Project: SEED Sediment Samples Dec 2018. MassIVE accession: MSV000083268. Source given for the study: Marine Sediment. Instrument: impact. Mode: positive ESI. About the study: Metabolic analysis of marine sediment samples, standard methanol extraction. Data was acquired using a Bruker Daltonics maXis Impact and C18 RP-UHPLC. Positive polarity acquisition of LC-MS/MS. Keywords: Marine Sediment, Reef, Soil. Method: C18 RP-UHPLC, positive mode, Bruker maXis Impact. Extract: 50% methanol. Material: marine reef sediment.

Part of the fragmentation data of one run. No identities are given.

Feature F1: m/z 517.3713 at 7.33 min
     Mass         I
  109.100       465
  128.953       448
  515.804       448
  517.371     10000

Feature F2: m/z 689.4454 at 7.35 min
     Mass         I
  133.084      1044
  226.949       753
  227.201       668
  307.263       980
  664.728      1526
  665.054      1431
  665.389      1086
  686.396      1113
  687.428      2517
  689.440     10000

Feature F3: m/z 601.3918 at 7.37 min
     Mass         I
  200.951      1140
  226.952       390
  319.171       921
  599.375       992
  601.393     10000

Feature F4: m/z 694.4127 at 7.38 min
     Mass         I
  147.047       594
  226.951       406
  691.423     10000
  692.428      3813
  694.413      1085

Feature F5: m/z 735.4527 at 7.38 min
     Mass         I
   89.060      1099
  133.084      1240
  147.049      1056
  200.952      1370
  226.949      1202
  307.262      1370
  694.405      1105
  732.402       688
  733.471     10000
  735.453      7104

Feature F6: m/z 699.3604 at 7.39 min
     Mass         I
  147.046       121
  226.951        84
  307.262        96
  644.002       121
  655.053        68
  679.393       112
  679.735        71
  696.907        71
  697.438       141
  699.360     10000

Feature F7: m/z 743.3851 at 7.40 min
     Mass         I
  133.084       320
  200.952       881
  227.201      1354
  336.923       269
  699.075       371
  723.424       367
  739.783       417
  739.930       279
  741.455       357
  743.385     10000

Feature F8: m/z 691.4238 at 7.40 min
     Mass         I
  145.068       977
  147.046      3293
  216.921       862
  226.950       828
  307.266      1003
  669.401      1127
  669.725      2632
  670.072       797
  689.441      5542
  691.424     10000

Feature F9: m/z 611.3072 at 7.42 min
     Mass         I
  147.047        56
  200.951       121
  227.202       143
  609.385        53
  611.307     10000

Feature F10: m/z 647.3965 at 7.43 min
     Mass         I
  147.047      2534
  191.075       685
  239.092       632
  625.368      5337
  625.706      6084
  626.037      2328
  626.381       632
  644.016       622
  645.420      2688
  647.398     10000

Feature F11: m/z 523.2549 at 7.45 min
     Mass         I
  523.255     10000

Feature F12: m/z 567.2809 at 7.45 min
     Mass         I
   90.977        55
  158.966        69
  226.952       163
  227.199       138
  307.263        93
  533.330        52
  567.282     10000

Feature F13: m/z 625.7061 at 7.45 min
     Mass         I
  393.975       457
  475.994       449
  477.991       681
  540.007      1730
  541.011       883
  558.015       578
  622.030     10000
  623.032      9355
  624.033      1740
  625.704      4902

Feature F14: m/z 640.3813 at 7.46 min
     Mass         I
  133.088       440
  227.200       667
  228.204       416
  307.269       726
  596.018      2617
  596.352      1757
  596.687       694
  597.026       378
  638.393       410
  640.381     10000

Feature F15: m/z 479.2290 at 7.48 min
     Mass         I
  233.244       120
  479.229     10000

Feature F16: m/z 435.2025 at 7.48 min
     Mass         I
  128.954       341
  435.203     10000

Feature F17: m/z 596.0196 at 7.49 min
     Mass         I
  200.950       564
  227.201       729
  307.266       525
  525.292       350
  551.989       756
  552.324       720
  558.840       286
  563.356       519
  563.856       344
  596.020     10000

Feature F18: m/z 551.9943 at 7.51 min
     Mass         I
   89.061       457
  133.090       457
  227.201       667
  307.264       760
  481.266       786
  519.336       927
  548.829       748
  549.338       441
  549.830       557
  551.993     10000

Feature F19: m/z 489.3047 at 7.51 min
     Mass         I
   80.950       341
   90.977       595
  158.964       611
  216.923       436
  227.201       353
  255.230      2423
  265.083       932
  487.327       853
  487.361      1237
  489.304     10000

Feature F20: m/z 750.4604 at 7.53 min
     Mass         I
   89.060       204
  133.087       198
  226.952       112
  307.266      1006
  308.267       290
  309.277        94
  684.423       137
  684.927        85
  714.430        98
  750.459     10000

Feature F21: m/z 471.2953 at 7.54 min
     Mass         I
  161.135       314
  200.953       296
  471.295     10000

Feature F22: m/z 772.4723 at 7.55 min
     Mass         I
   89.061       264
  133.085       281
  226.952       320
  255.232      3254
  256.238       359
  307.267       931
  706.435       679
  706.935       514
  707.443       228
  772.472     10000

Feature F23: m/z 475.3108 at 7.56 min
     Mass         I
   64.979       103
   89.060        96
  103.077       222
  151.087       146
  200.951       104
  333.192       146
  371.238        93
  377.215       105
  472.295        80
  475.310     10000

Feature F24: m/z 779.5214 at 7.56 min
     Mass         I
  133.087        51
  255.235        84
  305.250       119
  307.266        54
  507.280       107
  750.463       168
  750.965        90
  779.521     10000

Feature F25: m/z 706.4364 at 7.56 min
     Mass         I
   89.061       109
  133.087       133
  226.952       275
  307.267       751
  308.277       130
  309.277       192
  507.284       185
  640.393       133
  680.414       114
  706.436     10000

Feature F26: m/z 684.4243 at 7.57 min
     Mass         I
   89.062       138
  133.088       280
  255.235      2123
  256.237       149
  307.266       626
  308.270       228
  507.276       235
  640.396       140
  648.397       155
  684.422     10000

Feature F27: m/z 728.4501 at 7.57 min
     Mass         I
   89.060       518
  133.087       817
  177.114       282
  255.235      8120
  256.239      1011
  307.264       551
  662.408       328
  662.917       315
  728.448     10000

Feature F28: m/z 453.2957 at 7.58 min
     Mass         I
  103.076       312
  133.084        86
  151.084       148
  173.099       105
  289.169        98
  333.189       207
  450.785       118
  453.294     10000

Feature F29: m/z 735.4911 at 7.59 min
     Mass         I
  133.087       142
  200.953        91
  226.954        93
  305.248       389
  306.256        93
  307.265       177
  706.431       226
  706.932       174
  733.465       107
  735.491     10000

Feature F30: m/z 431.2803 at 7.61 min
     Mass         I
   90.978       372
  103.076       372
  158.966       683
  226.948       300
  429.266       277
  431.279     10000

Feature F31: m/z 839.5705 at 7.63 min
     Mass         I
  158.965        76
  226.949       231
  430.912        73
  772.467       411
  772.972       394
  773.472       247
  773.972       112
  836.509       157
  837.508       115
  839.571     10000

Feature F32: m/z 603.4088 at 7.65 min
     Mass         I
   89.061       152
  200.951       215
  283.264       329
  284.264       187
  305.248       189
  375.198       186
  600.416       255
  601.021       189
  601.365       575
  603.408     10000

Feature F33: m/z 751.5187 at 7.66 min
     Mass         I
  750.455       179
  750.957       126
  751.519     10000

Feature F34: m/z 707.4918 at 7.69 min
     Mass         I
  706.429        57
  707.491     10000

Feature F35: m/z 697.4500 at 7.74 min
     Mass         I
   89.059       167
  226.949       182
  281.247       448
  283.265       272
  655.717       202
  694.428      4614
  694.931      2957
  695.432      1622
  695.938       494
  697.450     10000

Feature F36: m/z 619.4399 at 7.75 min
     Mass         I
  331.952        54
  393.974        96
  413.977        69
  415.974        74
  455.989        94
  475.995        91
  477.992       150
  540.006       424
  558.019       151
  619.440     10000

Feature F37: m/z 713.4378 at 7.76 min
     Mass         I
  200.952       308
  281.248       648
  283.263      1022
  284.264       308
  307.265       348
  523.361       377
  647.901       364
  710.430       320
  711.468      1686
  713.436     10000

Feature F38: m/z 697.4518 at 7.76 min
     Mass         I
  226.950       453
  281.249       218
  283.266       395
  669.405       463
  669.906       284
  694.430      4861
  694.929      3733
  695.427      1403
  695.932       693
  697.450     10000

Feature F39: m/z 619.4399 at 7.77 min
     Mass         I
  393.971       552
  413.977       368
  415.973       384
  455.987       487
  475.993       550
  477.989       889
  540.006      2218
  541.010       228
  558.015       790
  619.439     10000

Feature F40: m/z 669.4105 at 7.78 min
     Mass         I
   95.088        91
  128.956        95
  177.109       104
  200.951       264
  283.263       216
  307.263       353
  308.263       139
  481.266        90
  667.425       152
  669.412     10000

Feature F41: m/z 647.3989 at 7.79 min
     Mass         I
  133.086       103
  177.113        55
  283.264        80
  307.263       277
  308.269        74
  626.373       108
  647.398     10000

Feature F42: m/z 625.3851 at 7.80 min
     Mass         I
  307.264       367
  393.971       302
  455.987       309
  475.994       352
  477.988       552
  540.006      1259
  558.017       360
  622.028     10000
  623.031      2800
  625.384      8862

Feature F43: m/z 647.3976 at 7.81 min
     Mass         I
  117.090       173
  158.963       173
  200.950       161
  226.955       186
  307.264       351
  581.359      2115
  581.861      1388
  582.363       663
  603.879       180
  647.397     10000

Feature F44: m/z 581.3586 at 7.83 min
     Mass         I
  307.263       356
  308.264        81
  581.357     10000

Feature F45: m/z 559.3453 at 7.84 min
     Mass         I
   89.059        64
   95.085        72
  307.262       373
  308.266       100
  559.344     10000

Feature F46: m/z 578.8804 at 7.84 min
     Mass         I
   89.061      1398
   95.084      1694
  121.101      1086
  133.085      2378
  137.134      1057
  177.110      1915
  307.263     10000
  308.266      1110
  575.406      3062
  576.414      1687

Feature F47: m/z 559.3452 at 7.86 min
     Mass         I
   95.087        60
  307.261       331
  308.265        61
  559.345     10000

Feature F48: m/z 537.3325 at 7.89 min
     Mass         I
   95.086       202
  194.935       198
  200.951       589
  307.262       745
  471.295       559
  471.796       355
  535.330       208
  537.331     10000

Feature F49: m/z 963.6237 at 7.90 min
     Mass         I
  307.264       140
  308.267       116
  963.623     10000

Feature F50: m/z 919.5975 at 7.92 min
     Mass         I
  307.264        86
  308.267        80
  919.597     10000

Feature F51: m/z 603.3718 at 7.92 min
     Mass         I
   89.062        69
  133.085       103
  166.090        52
  200.954       103
  307.265       313
  308.267       116
  537.331       138
  537.827        74
  538.832        57
  603.371     10000

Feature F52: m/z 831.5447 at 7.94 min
     Mass         I
  831.545     10000

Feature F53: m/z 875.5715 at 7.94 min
     Mass         I
  307.262        85
  308.267        57
  875.571     10000

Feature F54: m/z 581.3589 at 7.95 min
     Mass         I
   89.060       220
  133.089       235
  177.112       168
  304.262      1497
  305.263       190
  307.273       342
  515.316      1658
  515.820      1128
  516.320       447
  581.357     10000

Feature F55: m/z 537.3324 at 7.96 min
     Mass         I
   81.070        61
   95.087        64
  133.087        76
  307.265       245
  437.237        55
  537.332     10000

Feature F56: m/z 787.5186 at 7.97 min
     Mass         I
  787.518     10000

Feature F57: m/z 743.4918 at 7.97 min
     Mass         I
  743.492     10000

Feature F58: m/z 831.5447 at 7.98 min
     Mass         I
  158.966        56
  200.954        55
  226.955       192
  420.889        57
  828.511        66
  828.556        69
  829.521        76
  831.544     10000

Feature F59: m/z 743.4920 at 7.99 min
     Mass         I
  743.492     10000

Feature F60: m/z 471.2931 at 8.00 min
     Mass         I
   89.061       252
   95.086       319
  109.102       281
  123.115       270
  133.085       201
  200.951       163
  243.123       228
  307.264       404
  469.294       136
  471.292     10000

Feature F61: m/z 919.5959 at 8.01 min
     Mass         I
  307.263        73
  308.266        66
  919.597     10000

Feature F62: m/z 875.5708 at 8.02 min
     Mass         I
  875.570     10000

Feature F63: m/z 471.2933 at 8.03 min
     Mass         I
   90.977       740
  200.951       947
  471.292     10000

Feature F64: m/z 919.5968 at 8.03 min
     Mass         I
   89.059        59
  200.951        76
  226.952        83
  307.263       138
  308.271        90
  787.517       320
  788.540        65
  917.573        79
  919.597     10000

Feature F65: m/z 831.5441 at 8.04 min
     Mass         I
  831.545     10000

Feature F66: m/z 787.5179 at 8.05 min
     Mass         I
  787.518     10000

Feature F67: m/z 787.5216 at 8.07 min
     Mass         I
  787.522     10000

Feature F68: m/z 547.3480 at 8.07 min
     Mass         I
   89.061        65
  283.264       793
  284.268       188
  307.265       117
  547.348     10000

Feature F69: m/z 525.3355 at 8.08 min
     Mass         I
  283.264      1060
  284.268       207
  523.363      4675
  525.334     10000

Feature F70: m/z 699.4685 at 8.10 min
     Mass         I
  699.468     10000

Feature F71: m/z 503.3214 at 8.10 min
     Mass         I
  283.264      1096
  284.268       248
  503.321     10000

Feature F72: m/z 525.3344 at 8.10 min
     Mass         I
  231.123        81
  283.264       652
  284.269       236
  522.323        78
  523.364      2410
  525.333     10000

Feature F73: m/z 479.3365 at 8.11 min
     Mass         I
   85.102       341
   89.060       428
   95.087       313
  133.084       423
  283.265     10000
  284.266      2211
  479.336      8950

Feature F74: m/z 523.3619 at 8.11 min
     Mass         I
   64.977       658
  200.954      1025
  283.265      4023
  284.269      1010
  523.364     10000

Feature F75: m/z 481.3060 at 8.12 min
     Mass         I
   89.060        58
  283.264       771
  284.264       136
  479.337       283
  481.306     10000

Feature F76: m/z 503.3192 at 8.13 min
     Mass         I
  174.956       267
  232.909       190
  240.233       205
  283.264      1512
  284.269       179
  501.371       267
  503.318     10000

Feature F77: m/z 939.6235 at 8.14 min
     Mass         I
  200.951        88
  226.952        90
  283.265       182
  284.269       118
  937.607        67
  939.622     10000

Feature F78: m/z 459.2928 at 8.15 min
     Mass         I
  283.262      1899
  284.265       320
  457.345       306
  459.293     10000

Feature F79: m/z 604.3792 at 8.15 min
     Mass         I
   89.061       108
  200.952        92
  307.264       200
  309.280       560
  310.281       153
  604.379     10000

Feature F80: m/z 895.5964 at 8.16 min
     Mass         I
  283.263        73
  284.268        58
  895.597     10000

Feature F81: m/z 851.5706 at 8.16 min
     Mass         I
  283.263        81
  284.267        64
  851.571     10000

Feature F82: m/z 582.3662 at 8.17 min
     Mass         I
  133.087        52
  309.278       515
  310.283       150
  582.366     10000

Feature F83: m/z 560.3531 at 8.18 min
     Mass         I
  309.278       636
  310.283       133
  560.353     10000

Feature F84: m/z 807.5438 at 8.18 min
     Mass         I
  283.263        55
  284.267        50
  807.544     10000

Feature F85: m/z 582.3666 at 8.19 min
     Mass         I
  109.102        57
  128.953        70
  305.153        65
  309.277       607
  310.279       145
  311.293        94
  393.216        52
  516.829        63
  582.366     10000

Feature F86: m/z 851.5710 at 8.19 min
     Mass         I
  158.962        85
  226.951       113
  538.338       428
  538.844       119
  659.303        75
  808.171        75
  808.502       104
  848.538        90
  849.547       108
  851.570     10000

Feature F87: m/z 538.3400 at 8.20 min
     Mass         I
   89.060        58
  200.953        53
  309.279       619
  310.282       155
  538.340     10000

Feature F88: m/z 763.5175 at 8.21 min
     Mass         I
  283.264        51
  763.517     10000

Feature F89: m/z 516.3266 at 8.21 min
     Mass         I
  309.279       623
  310.283       172
  516.326     10000

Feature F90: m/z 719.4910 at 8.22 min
     Mass         I
  719.491     10000

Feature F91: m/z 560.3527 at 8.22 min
     Mass         I
   90.977       434
  158.964       325
  307.259       747
  309.279       536
  494.316      1941
  494.818      1221
  516.337       333
  557.368       782
  558.368       333
  560.353     10000

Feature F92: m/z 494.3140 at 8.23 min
     Mass         I
  121.101        61
  133.085        61
  309.279       617
  310.282       155
  494.313     10000

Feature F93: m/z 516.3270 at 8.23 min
     Mass         I
  309.279       554
  310.284       140
  516.326     10000

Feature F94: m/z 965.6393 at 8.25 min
     Mass         I
  309.279       180
  310.283       116
  965.639     10000

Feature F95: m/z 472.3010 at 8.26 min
     Mass         I
   64.978        60
  155.071        58
  177.113        72
  183.080        61
  200.952       222
  309.280       685
  310.278       230
  472.300     10000

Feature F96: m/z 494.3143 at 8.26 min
     Mass         I
   90.977       138
  158.963       197
  309.278       421
  310.279       126
  494.314     10000

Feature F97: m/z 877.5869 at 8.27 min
     Mass         I
  309.279        77
  310.283        68
  877.587     10000

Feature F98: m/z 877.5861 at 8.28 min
     Mass         I
  309.279        90
  310.281        72
  877.586     10000

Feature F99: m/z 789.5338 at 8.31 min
     Mass         I
  310.283        58
  789.534     10000

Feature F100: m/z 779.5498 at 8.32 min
     Mass         I
   89.060       154
  133.086       357
  177.113       133
  307.263       131
  309.279      4055
  310.282       275
  776.513       233
  777.497       173
  779.549     10000
